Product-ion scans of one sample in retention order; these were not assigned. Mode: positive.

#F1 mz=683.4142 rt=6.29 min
89.0605 16,
109.0670 12,
133.0811 11,
190.0436 15,
227.2001 10,
247.2087 16,
251.0755 10,
283.1759 12,
283.2610 12,
323.1857 11,
334.6778 14,
345.1243 10,
395.7604 11,
401.2560 11,
451.2582 13,
470.2800 10,
495.2484 10,
548.8490 11,
589.1118 11,
597.8336 12,
663.2002 13,
667.4427 11,
670.6570 11,
672.4388 10,
680.9160 18,
681.2701 12,
681.4280 58,
683.4088 100

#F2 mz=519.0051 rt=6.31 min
123.1196 5,
125.0978 7,
177.1141 9,
205.0975 5,
243.2279 5,
254.1414 8,
291.1935 7,
341.3184 5,
342.9146 5,
363.2178 5,
369.1613 6,
395.4862 5,
405.2365 6,
406.2373 6,
415.9955 6,
451.4966 5,
453.9493 6,
474.8469 6,
498.4883 21,
498.9859 6,
499.3356 5,
507.5007 28,
508.0052 12,
509.2912 6,
513.0826 8,
516.9987 6,
517.1976 6,
517.3734 100

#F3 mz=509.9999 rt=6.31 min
175.1483 23,
182.1250 21,
197.0424 22,
209.0562 26,
228.2009 33,
248.9180 21,
287.1923 28,
311.3130 25,
314.1491 20,
315.2533 22,
319.9332 20,
321.1604 24,
328.8054 24,
332.2587 20,
333.1761 21,
339.2869 28,
387.2952 21,
410.2142 26,
419.2414 20,
429.3219 100,
456.2051 25,
462.3150 27,
485.2843 20,
487.0218 31,
498.4903 44,
507.3051 48,
507.5025 85,
507.9858 25

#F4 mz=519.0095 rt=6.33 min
89.0589 13,
133.0880 20,
177.1064 9,
183.1361 9,
203.1114 10,
209.1222 10,
258.9575 13,
327.2943 10,
330.2589 13,
330.8529 9,
342.3888 9,
346.1431 11,
348.9730 12,
356.9470 10,
426.3168 9,
432.9444 9,
471.4995 10,
489.9882 10,
498.4892 28,
498.9956 10,
502.3306 9,
507.4969 63,
508.0007 21,
516.5031 11,
517.0004 16,
517.3099 20,
517.3762 100,
517.4598 23

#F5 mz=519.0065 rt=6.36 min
97.1040 19,
103.0759 15,
178.0459 17,
192.0443 12,
241.9067 13,
259.9688 12,
284.1807 13,
301.1704 13,
323.8800 18,
331.2517 13,
332.3110 19,
343.2509 17,
360.6969 15,
389.8571 20,
467.8398 13,
498.4857 23,
499.0613 14,
501.8046 13,
507.4830 25,
507.5170 24,
508.0009 23,
508.7946 16,
508.9938 12,
516.3748 23,
516.4930 17,
517.2985 13,
517.3751 100,
518.9990 13

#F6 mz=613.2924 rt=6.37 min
89.0578 5,
115.0789 6,
167.0992 5,
195.1449 8,
199.0991 7,
207.0559 9,
233.0775 7,
234.0747 5,
277.0986 10,
278.1061 5,
314.1974 6,
331.2099 8,
339.1730 6,
353.2020 5,
392.8105 5,
402.2503 6,
445.2784 6,
455.2448 9,
468.8432 5,
476.0127 5,
489.3156 6,
533.3345 23,
534.3385 9,
568.4252 6,
568.9796 5,
585.3065 5,
593.3815 6,
613.2899 100

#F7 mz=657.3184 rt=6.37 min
233.0694 14,
251.0778 3,
259.0846 11,
274.1825 3,
277.0958 8,
375.2476 3,
401.2500 4,
407.7538 3,
489.3083 6,
534.3303 3,
561.3971 76,
562.4029 19,
577.3639 13,
578.3647 6,
582.7679 3,
654.4147 5,
655.4526 4,
657.3184 100

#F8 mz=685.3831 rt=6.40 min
99.0799 10,
133.0815 8,
165.0922 11,
185.1237 11,
211.1474 13,
223.1543 7,
229.1297 9,
257.1532 9,
279.2358 7,
295.2047 9,
301.9059 12,
398.7343 11,
401.2311 7,
430.4316 7,
431.7572 8,
434.8811 8,
447.0663 7,
522.4153 8,
541.8192 7,
569.8867 10,
605.4294 100,
606.4374 17,
607.4399 20,
619.2244 7,
641.7657 7,
667.3844 7,
673.7801 9,
683.4457 36

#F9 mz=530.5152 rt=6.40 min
90.9745 44,
96.0874 48,
121.0647 51,
167.1191 54,
176.9879 43,
189.0453 45,
201.1277 54,
203.1456 52,
207.1372 51,
233.1555 60,
240.1495 44,
245.1427 51,
351.1839 54,
359.8549 45,
407.0889 48,
407.4028 43,
409.8932 62,
413.3650 61,
424.7248 47,
456.1905 62,
468.2066 62,
473.2878 55,
489.4512 45,
498.4940 100,
507.5038 86,
509.9954 51,
512.1429 60,
527.3705 51

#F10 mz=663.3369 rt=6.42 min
97.1031 14,
193.1224 8,
193.1527 9,
207.1038 9,
223.0965 9,
231.1243 9,
233.0745 10,
255.2298 8,
279.2369 10,
301.2237 8,
317.1374 11,
342.7108 8,
365.1794 10,
379.2448 9,
382.6757 11,
436.3260 10,
464.1336 13,
524.9101 9,
538.3163 15,
543.0062 8,
573.7326 9,
596.0756 9,
620.7121 8,
644.7753 8,
650.2352 8,
661.3330 11,
661.4111 10,
663.3391 100

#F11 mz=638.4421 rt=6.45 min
99.0802 13,
117.0909 14,
140.0671 12,
184.0721 100,
193.1195 11,
280.1762 12,
294.1185 16,
301.1867 12,
317.2175 12,
329.2030 15,
337.1029 19,
337.2410 48,
353.2249 17,
356.3380 15,
373.8458 16,
406.9591 12,
453.3699 12,
488.3401 13,
496.0057 14,
531.2794 11,
541.9518 14,
552.3066 11,
565.2296 11,
608.7540 11,
630.7297 13,
636.3573 11,
636.9089 19,
638.4469 33

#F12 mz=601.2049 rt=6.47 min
127.0773 3,
172.0421 4,
194.0963 3,
211.1053 3,
224.1483 3,
231.1456 3,
233.0785 4,
234.0826 5,
235.1650 5,
267.2224 4,
275.1214 3,
296.2276 4,
311.2183 3,
326.7863 4,
370.2382 3,
381.0937 11,
381.8063 4,
392.3577 3,
421.1176 4,
428.8425 3,
429.1964 3,
479.1716 11,
480.1635 6,
502.4931 5,
564.8217 3,
598.3545 3,
599.3878 4,
601.2053 100

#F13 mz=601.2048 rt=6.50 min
89.0569 4,
117.0940 6,
133.0855 14,
163.1161 4,
194.1213 5,
233.0821 14,
261.1154 5,
267.1466 4,
287.2216 5,
349.8817 4,
378.2561 7,
379.2242 6,
383.1567 5,
415.2619 8,
416.2572 10,
435.2225 5,
457.2487 5,
479.1645 15,
479.1973 5,
481.1681 5,
511.3263 4,
513.7379 5,
531.2513 7,
548.3627 4,
565.3004 4,
592.1193 6,
598.2139 6,
601.2048 100

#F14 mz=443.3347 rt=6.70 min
149.1440 3,
151.1158 3,
173.1148 4,
219.1314 3,
259.1608 3,
269.0765 2,
271.0845 4,
272.1053 2,
283.0815 3,
288.8868 4,
311.1994 2,
312.1236 4,
316.2957 3,
318.7928 4,
327.2552 2,
330.2080 3,
333.1060 2,
339.0519 3,
370.2359 6,
389.1995 2,
406.2764 2,
425.3295 2,
438.2303 3,
439.8438 1,
441.2413 3,
443.3327 100

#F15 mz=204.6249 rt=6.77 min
95.0844 19,
98.9759 16,
109.1052 23,
119.0025 14,
123.1152 25,
149.0099 100,
153.0830 21,
167.0205 19,
168.0163 23,
185.0363 25,
198.2021 29,
202.1364 34

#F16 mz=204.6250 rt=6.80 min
113.9870 22,
131.9991 35,
150.0050 38,
166.9855 38,
168.0222 34,
177.1598 32,
193.1216 100,
202.1177 51

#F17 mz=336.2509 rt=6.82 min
97.0979 3,
226.2403 2,
232.8586 5,
301.2861 5,
313.1531 5,
315.1871 11,
319.2986 7,
334.3522 5,
336.2492 100

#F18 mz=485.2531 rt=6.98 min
142.9378 8,
158.9035 2,
207.0224 3,
239.1492 2,
253.1833 5,
273.1115 2,
275.8633 2,
287.1869 3,
297.2086 2,
319.2090 2,
356.2244 2,
359.8466 2,
361.8643 3,
365.3025 30,
366.3091 5,
367.3051 2,
385.2029 2,
385.2580 4,
400.2127 2,
403.2750 4,
465.2201 13,
466.2178 2,
466.3956 3,
482.4180 3,
483.2244 12,
483.2909 2,
483.3271 4,
485.2540 100

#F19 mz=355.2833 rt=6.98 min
102.0672 7,
109.0640 8,
117.0701 5,
163.1471 7,
217.1880 3,
247.0893 7,
267.1604 11,
303.2005 10,
320.1620 6,
338.2704 7,
349.1681 9,
353.2754 16,
355.2795 100

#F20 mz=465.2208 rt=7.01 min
133.0872 8,
153.1003 8,
223.0367 7,
223.0648 7,
251.1700 8,
253.1825 12,
255.2305 28,
271.1925 8,
287.2025 7,
289.1995 8,
299.2643 6,
300.0617 6,
310.9581 7,
315.2174 17,
329.8883 6,
359.2491 8,
359.2632 9,
366.3123 7,
369.3010 25,
377.2540 7,
383.3132 12,
385.2587 7,
403.2708 34,
404.2729 10,
449.2554 10,
449.3516 7,
463.3051 7,
465.2202 100

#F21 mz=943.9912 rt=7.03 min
177.1112 3,
325.1132 4,
335.2133 3,
359.2061 4,
387.2947 3,
403.2670 3,
435.3036 3,
451.4951 4,
465.2212 4,
471.2316 6,
515.2694 8,
516.3973 3,
548.9681 5,
561.2999 3,
595.3330 3,
632.4082 3,
652.8317 4,
665.3805 4,
683.1898 3,
708.9390 5,
902.0118 3,
939.6045 11,
940.5292 4,
940.5883 7,
940.9880 3,
941.5607 5,
941.6515 7,
943.9952 100

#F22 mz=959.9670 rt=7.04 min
239.0940 21,
272.1923 23,
283.1624 21,
297.2021 20,
330.1984 21,
332.1822 20,
341.2273 24,
391.3430 19,
395.3183 21,
395.9907 30,
413.3062 19,
425.1826 24,
463.3335 21,
487.2123 21,
499.2305 20,
513.2230 20,
528.2629 20,
541.1923 22,
595.4178 21,
606.9525 23,
651.7726 21,
657.3696 21,
661.2097 32,
700.7741 27,
756.4037 23,
787.1023 26,
911.5282 20,
959.9584 100

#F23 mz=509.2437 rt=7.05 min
89.0582 5,
149.0980 5,
218.0980 6,
225.0675 7,
239.2467 6,
243.0847 5,
251.1759 8,
271.2036 6,
283.1703 5,
283.2632 9,
289.2111 5,
297.2100 5,
315.2157 11,
359.2540 14,
377.2569 7,
383.1920 7,
396.4777 8,
403.2762 23,
421.2789 5,
429.2921 9,
445.2673 7,
447.2959 16,
448.2941 9,
490.8434 6,
498.4922 5,
507.3857 6,
507.4934 8,
509.2469 100

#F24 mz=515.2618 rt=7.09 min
89.0583 3,
127.0741 2,
133.0854 7,
189.1660 2,
197.1365 3,
209.0845 2,
238.1358 2,
269.1797 3,
275.2065 2,
282.0580 3,
283.2734 3,
348.2688 2,
372.1591 4,
381.1921 2,
395.3076 3,
397.3102 3,
411.3243 3,
417.2527 4,
435.3038 3,
435.3671 11,
441.2354 4,
472.2686 3,
481.2896 2,
495.2959 2,
497.4167 2,
513.3202 3,
513.3550 5,
515.2623 100

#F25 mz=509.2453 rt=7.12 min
102.0763 8,
143.1161 7,
216.9579 6,
220.9592 5,
225.0628 7,
242.0012 7,
271.1922 18,
297.2159 6,
325.8379 8,
341.2366 6,
359.2425 4,
385.2590 10,
403.2725 5,
427.3450 7,
428.3443 9,
429.2892 24,
430.2914 13,
431.2632 5,
447.3035 14,
448.3185 9,
453.2659 5,
460.2999 4,
465.1734 4,
479.3080 4,
498.4854 8,
507.3268 5,
507.4013 4,
509.2464 100

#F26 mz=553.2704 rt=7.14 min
85.1046 4,
115.0782 5,
133.0888 7,
179.0084 5,
193.1636 4,
205.0504 4,
249.0562 5,
251.0796 7,
253.1822 4,
255.1692 4,
271.1925 8,
273.1884 5,
283.2626 13,
284.2632 4,
289.1240 4,
299.2025 8,
326.2379 4,
349.2779 7,
385.2629 6,
386.2597 7,
393.2051 5,
403.2717 7,
429.2852 6,
447.3046 6,
473.3148 16,
474.3188 6,
549.9719 4,
553.2706 100

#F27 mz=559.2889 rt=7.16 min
123.0816 2,
133.0873 9,
217.1240 2,
221.1369 2,
239.2347 3,
241.1253 2,
283.2628 16,
284.2655 5,
321.2059 2,
347.1427 3,
368.2374 3,
398.8646 3,
417.2833 3,
439.3436 3,
455.3288 2,
457.2072 3,
479.3246 5,
479.3936 8,
480.3817 4,
497.4003 3,
499.3477 2,
520.8187 3,
523.4523 2,
527.3593 2,
555.0116 4,
556.0126 2,
556.6694 3,
559.2880 100

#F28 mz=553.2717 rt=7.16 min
109.0643 4,
115.9635 4,
133.0864 8,
138.9503 6,
159.1409 4,
177.1136 5,
225.0656 12,
233.0818 6,
241.1557 4,
249.1053 5,
251.0764 6,
269.1788 6,
271.1962 19,
283.2589 10,
289.2069 4,
297.2156 4,
315.2233 11,
341.2348 7,
403.2711 7,
404.2872 4,
429.2913 9,
440.2184 5,
447.2934 9,
448.2981 6,
465.7650 4,
473.3197 24,
537.0099 4,
553.2696 100

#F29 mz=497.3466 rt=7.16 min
133.0819 5,
179.1013 6,
240.9221 5,
245.0001 4,
249.1120 3,
318.8694 3,
322.8709 2,
334.1718 3,
359.2379 4,
360.9301 4,
361.2311 3,
366.1619 4,
370.3708 4,
377.2290 5,
400.3663 3,
415.3343 5,
423.2636 3,
432.8513 4,
435.2263 6,
454.3339 4,
463.4482 3,
477.2458 3,
479.3918 8,
495.2735 6,
495.3261 10,
495.3860 3,
495.8057 7,
497.3474 100

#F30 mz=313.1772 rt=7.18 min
100.1173 10,
107.0921 12,
129.0906 9,
149.0543 10,
149.0912 10,
177.0525 8,
180.1124 12,
199.1718 6,
201.0501 8,
243.0135 11,
273.1316 5,
293.1760 7,
293.3295 13,
294.2106 6,
295.1968 5,
310.8327 5,
311.1836 21,
313.1759 100

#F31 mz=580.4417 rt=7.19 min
281.2483 26,
282.2520 6,
479.3919 4,
501.3749 100,
502.3784 24,
580.4445 12

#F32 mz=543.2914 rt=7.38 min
167.1054 5,
175.1556 6,
313.2005 4,
323.1362 4,
333.2665 4,
335.1792 3,
357.2446 4,
365.3024 7,
366.3061 7,
398.2673 4,
413.2658 4,
423.3441 25,
424.3372 10,
441.2614 3,
449.3701 5,
480.3805 6,
485.2374 6,
485.3417 4,
486.2178 3,
495.5051 5,
507.5132 7,
515.2440 3,
523.4066 7,
525.3692 4,
529.9949 4,
541.2726 7,
541.3665 3,
543.2957 100

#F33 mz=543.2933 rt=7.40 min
126.0814 8,
137.0818 4,
142.9373 5,
152.1131 5,
177.0877 4,
213.0898 5,
217.8907 7,
245.8661 4,
302.9760 4,
311.2953 7,
313.2765 5,
326.2737 7,
351.2303 5,
366.3027 9,
368.1366 9,
378.2218 5,
423.3516 40,
424.3453 21,
425.3645 9,
427.7451 5,
431.2560 5,
485.2485 9,
500.1881 6,
505.0993 5,
509.9920 9,
540.2858 8,
540.8525 6,
543.2914 100

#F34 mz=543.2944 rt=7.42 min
119.0857 3,
132.1001 2,
142.9406 3,
153.1289 3,
167.1028 3,
181.1207 2,
235.1312 3,
239.1634 3,
281.0910 2,
281.1281 2,
307.1964 2,
321.9224 3,
335.8204 4,
342.8374 2,
386.2258 2,
406.3530 3,
423.3444 28,
424.3475 8,
425.3589 3,
439.3390 4,
453.9467 2,
479.2661 3,
484.3205 3,
485.2519 3,
486.8379 3,
517.5009 3,
541.3905 4,
543.2947 100

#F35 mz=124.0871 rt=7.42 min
107.0634 12,
124.0855 100

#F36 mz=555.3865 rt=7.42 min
95.0473 5,
139.9642 5,
152.0759 4,
161.1433 6,
163.1162 7,
177.1098 8,
178.0886 4,
184.1093 6,
209.1140 4,
219.1687 5,
227.0577 5,
290.1319 5,
326.2791 7,
343.2327 4,
359.1672 4,
376.2199 4,
397.2838 4,
429.2545 4,
431.5173 7,
456.2462 4,
475.2879 4,
477.2166 4,
477.3431 5,
518.8144 4,
530.0087 4,
543.9627 4,
553.2545 6,
555.3832 100

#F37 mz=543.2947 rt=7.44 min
230.1438 3,
257.0832 3,
265.0264 4,
294.1708 4,
347.2514 3,
353.2757 4,
365.0172 3,
365.2981 2,
370.1085 3,
376.9709 5,
381.3002 3,
392.2841 2,
423.3448 41,
423.9061 3,
424.3413 7,
453.2420 2,
464.3477 3,
486.2794 3,
496.9923 3,
516.5120 4,
530.7570 2,
540.4268 3,
540.4594 4,
540.5328 3,
540.8102 5,
541.1192 2,
541.3779 3,
543.2944 100

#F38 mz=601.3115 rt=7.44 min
134.0840 5,
179.0687 12,
180.0689 5,
213.0874 6,
221.1385 7,
245.1503 5,
289.1829 5,
309.3389 6,
315.0941 10,
317.0981 9,
325.2672 6,
327.1749 5,
329.1653 5,
387.1378 5,
423.3396 7,
427.0926 5,
427.1731 4,
443.1741 7,
450.4503 5,
450.8116 7,
456.2340 5,
466.2726 8,
484.3875 7,
536.2125 5,
544.2941 6,
545.2448 15,
599.4114 44,
601.3118 100

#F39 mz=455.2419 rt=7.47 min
109.1011 7,
142.9372 21,
144.9351 7,
165.0938 10,
183.1207 12,
214.1192 3,
219.2077 8,
304.9370 5,
306.8686 2,
354.3309 8,
409.2575 4,
416.8292 5,
418.3360 3,
437.1469 5,
453.2221 2,
453.3121 15,
455.2427 100

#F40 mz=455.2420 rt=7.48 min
85.1002 3,
127.1069 2,
140.0679 4,
142.9388 3,
142.9556 3,
177.1008 4,
181.1172 4,
183.1696 5,
223.1231 2,
263.0825 2,
294.2767 2,
300.8928 2,
313.2841 2,
327.1494 3,
344.2347 3,
384.2486 4,
392.3071 3,
397.1823 4,
399.3042 3,
413.2792 5,
423.9551 3,
426.2577 3,
433.8204 2,
435.4038 2,
439.3271 3,
453.3205 6,
453.3911 3,
455.2439 100

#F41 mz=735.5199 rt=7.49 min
194.1228 7,
204.9103 8,
239.1800 9,
263.1221 7,
331.1763 6,
369.2800 7,
370.2792 8,
372.8848 10,
410.2162 6,
443.2648 6,
444.3633 6,
449.2198 5,
473.3246 6,
490.1641 7,
527.8267 8,
536.1898 7,
540.8085 6,
545.5558 9,
546.7674 6,
599.1805 10,
629.4078 5,
653.3360 7,
676.4786 5,
701.3945 5,
732.4462 6,
732.5931 5,
733.4855 9,
735.5244 100

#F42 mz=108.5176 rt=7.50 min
88.0059 91,
97.0106 100,
106.0149 77

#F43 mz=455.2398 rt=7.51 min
142.9387 29,
160.9493 6,
200.9807 7,
201.1520 12,
265.2581 7,
295.2052 7,
308.1036 2,
311.2573 6,
319.2253 5,
325.2223 8,
336.2720 4,
353.2191 11,
395.1339 4,
395.3383 10,
400.9995 6,
415.2480 4,
431.1791 5,
436.3433 8,
442.2086 6,
451.0895 3,
452.3008 2,
452.3719 4,
453.1716 6,
453.3128 14,
455.2390 100

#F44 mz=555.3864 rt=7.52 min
97.1004 11,
149.1306 10,
210.2036 3,
233.0834 9,
246.9772 6,
248.9147 5,
284.2075 3,
300.8825 8,
302.8267 7,
303.2448 4,
337.2356 6,
365.0294 15,
379.2610 6,
390.9408 5,
434.2304 4,
445.2746 7,
458.2813 8,
498.3239 9,
518.3765 4,
529.4902 8,
538.0012 11,
539.4132 5,
552.3282 2,
553.3735 20,
553.6513 3,
555.3815 100

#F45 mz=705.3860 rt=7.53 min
161.1153 3,
166.1277 5,
179.1100 4,
192.1115 4,
211.0419 3,
240.0873 3,
271.1902 4,
275.0161 3,
281.0910 3,
311.2419 3,
317.0961 3,
372.2158 3,
390.1157 5,
448.7645 4,
485.2294 4,
495.1680 3,
541.4026 4,
580.1986 3,
583.3469 2,
585.4437 12,
586.4321 3,
587.4238 3,
604.4467 3,
625.4997 3,
701.4307 4,
703.4265 3,
703.7882 3,
705.3806 100

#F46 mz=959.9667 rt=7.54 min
204.1107 22,
243.1746 19,
337.1943 31,
337.2758 17,
375.2499 21,
422.7896 19,
453.2878 17,
481.2379 27,
494.7896 19,
495.3577 16,
519.2505 17,
645.3997 19,
655.4346 30,
681.4170 22,
686.0341 20,
711.7787 18,
748.2977 23,
749.3813 15,
758.4756 22,
770.4796 15,
822.5506 19,
827.1088 20,
856.4680 32,
865.7768 31,
892.5972 21,
938.9854 19,
955.6339 23,
959.9655 100

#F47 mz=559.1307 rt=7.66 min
89.0570 15,
101.0818 21,
125.0674 16,
136.1205 15,
163.1455 22,
174.0262 20,
188.1015 19,
190.9152 14,
195.1362 14,
205.9215 16,
213.1328 11,
226.0252 14,
232.9155 15,
244.8827 21,
269.1446 13,
311.2912 16,
331.2181 14,
332.2309 20,
341.3011 15,
399.2797 10,
435.2294 10,
463.3989 22,
487.3733 13,
498.2198 11,
511.3354 17,
542.9022 11,
557.3899 26,
559.1343 100

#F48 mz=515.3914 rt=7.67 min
102.0662 4,
107.9653 4,
173.1205 7,
205.1166 3,
217.0726 4,
285.1883 2,
300.8992 4,
313.2865 4,
320.2268 3,
339.2823 5,
372.2904 4,
455.1794 3,
461.3782 3,
467.3050 3,
467.7986 5,
475.1505 3,
479.3101 5,
479.3705 4,
480.3670 2,
485.3505 7,
495.3624 3,
512.3276 3,
512.3599 4,
513.2780 3,
513.3396 4,
513.4052 2,
515.3962 100

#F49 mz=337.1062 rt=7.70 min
255.0706 22,
320.2852 17,
335.2930 14,
337.1057 100

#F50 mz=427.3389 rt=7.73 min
133.1063 17,
135.1710 16,
203.1834 15,
264.2753 12,
327.7486 24,
330.1835 10,
341.1996 13,
355.2827 10,
357.2233 13,
359.1275 10,
363.7185 9,
371.2803 5,
384.2669 13,
397.2343 14,
411.0169 12,
425.2917 10,
425.3558 8,
425.3915 7,
427.3354 100

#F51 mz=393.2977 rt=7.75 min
109.0998 10,
149.0180 8,
180.1857 1,
180.9015 10,
314.8035 4,
321.2101 3,
339.2210 4,
350.2553 7,
378.1382 3,
390.1266 3,
391.2852 11,
393.2990 100

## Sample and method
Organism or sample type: Homo sapiens
Acquired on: maXis
Study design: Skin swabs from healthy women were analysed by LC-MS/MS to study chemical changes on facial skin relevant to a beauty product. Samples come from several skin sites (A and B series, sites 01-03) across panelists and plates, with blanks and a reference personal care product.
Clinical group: healthy
Extract: ethanol-water 1:1
Method: C18 reverse phase, ESI positive, maXis
Material: facial skin swab
Dataset: Shiseido skin samples
